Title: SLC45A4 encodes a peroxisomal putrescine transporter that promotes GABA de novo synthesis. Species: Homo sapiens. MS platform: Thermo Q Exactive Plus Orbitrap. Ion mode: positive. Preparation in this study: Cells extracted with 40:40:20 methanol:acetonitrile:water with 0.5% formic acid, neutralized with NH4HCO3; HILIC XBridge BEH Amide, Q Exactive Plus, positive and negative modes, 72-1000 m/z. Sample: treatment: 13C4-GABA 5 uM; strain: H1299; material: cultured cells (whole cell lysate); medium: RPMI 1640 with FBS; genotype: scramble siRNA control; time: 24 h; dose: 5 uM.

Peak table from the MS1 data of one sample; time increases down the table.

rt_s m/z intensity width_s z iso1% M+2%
514 190.071 1.7e5 6 - - -
514 320.065 1.0e5 8 - - -
514 314.031 5.9e4 7 - - -
515 203.052 8.0e4 5 - - -
515 291.080 3.5e4 6 - - -
515 167.169 3.3e4 15 - - -
516 326.102 2.2e5 7 1 11 -
516 285.076 2.2e5 7 1 10 -
516 209.090 1.7e5 5 - - -
516 269.098 1.5e5 7 1 15 15
516 159.016 3.4e4 30 - - -
516 189.087 2.4e5 7 - - -
516 345.097 1.4e5 7 - - -
516 367.079 1.2e5 7 - - -
516 208.990 3.6e4 91 - - -
516 149.060 1.1e5 9 - - -
517 251.069 4.5e4 8 - - -
518 186.043 5.0e4 62 - - -
518 116.986 4.0e4 32 - - -
519 225.072 2.2e5 65 - - -
519 299.970 1.0e5 24 - - -
520 256.964 4.5e4 25 - - -
520 297.007 7.1e4 23 - - -
521 281.029 7.8e4 25 - - -
521 202.056 7.2e4 29 - - -
521 315.049 9.0e4 5 - - -
521 202.994 3.7e4 90 - - -
522 255.028 2.1e5 5 1 10 -
522 255.980 1.0e5 26 - - -
522 282.013 4.1e4 24 - - -
522 227.069 3.5e4 67 - - -
522 352.996 3.3e4 5 - - -
522 317.987 7.5e4 5 - - -
522 280.027 6.2e4 5 - - -
522 296.055 6.1e4 5 - - -
522 340.996 5.8e4 25 - - -
522 393.973 4.5e4 5 - - -
522 411.031 3.9e4 4 - - -
522 242.001 3.1e4 5 - - -
523 296.005 2.3e5 5 - - -
523 220.019 1.8e5 6 - - -
523 274.023 5.1e4 5 - - -
523 389.050 3.7e4 5 - - -
523 339.017 8.4e4 24 - - -
523 233.076 9.0e4 6 - - -
524 383.037 8.0e4 4 - - -
524 365.978 6.6e4 4 - - -
524 350.000 6.1e4 4 - - -
525 289.992 1.4e5 5 - - -
525 214.006 5.8e4 10 - - -
525 274.014 3.7e4 5 - - -
525 252.032 1.2e5 7 - - -
525 325.001 7.0e4 9 - - -
525 309.036 6.1e4 9 - - -
525 249.015 6.0e4 8 - - -
525 407.004 3.6e4 4 - - -
525 508.108 3.5e4 2 - - -
525 434.015 3.1e4 4 - - -
526 166.667 1.3e5 61 - - -
526 431.026 5.8e4 8 - - -
526 196.619 3.7e4 3 - - -
526 343.996 3.5e4 4 - - -
526 385.022 3.5e4 3 - - -
526 412.033 5.1e4 6 - - -
526 84.081 3.8e4 86 - - -
526 269.013 3.4e4 5 - - -
527 377.023 9.9e4 6 - - -
527 339.077 8.8e4 5 - - -
527 211.056 7.1e4 7 - - -
527 540.043 6.3e4 5 - - -
527 352.032 4.3e4 4 - - -
527 156.149 3.6e4 91 - - -
527 361.057 1.3e5 8 - - -
527 361.183 1.1e5 18 - - -
527 371.006 8.4e4 5 - - -
527 432.985 6.1e4 6 - - -
527 80.050 4.9e4 13 - - -
527 169.058 4.4e4 6 - - -
527 155.042 2.1e5 5 - - -
527 339.064 1.9e5 5 1 22 -
527 176.084 1.8e5 8 - - -
527 524.078 1.4e5 4 1 16 -
527 665.112 1.1e5 4 - - -
527 114.128 6.4e4 63 - - -
527 150.067 6.0e4 6 - - -
527 207.998 5.0e4 5 - - -
527 252.082 4.5e4 8 - - -
527 671.116 3.9e4 2 - - -
527 175.077 3.2e4 3 - - -
527 171.016 3.2e4 4 - - -
527 139.135 3.2e4 8 - - -
527 291.949 3.2e4 2 - - -
528 230.050 2.5e5 8 - - -
528 136.078 2.5e5 6 - - -
528 518.060 2.4e5 4 1 18 -
528 157.170 1.3e5 22 - - -
528 317.095 8.2e4 3 - - -
528 115.118 7.7e4 55 - - -
528 649.134 6.1e4 4 - - -
528 709.076 5.7e4 3 - - -
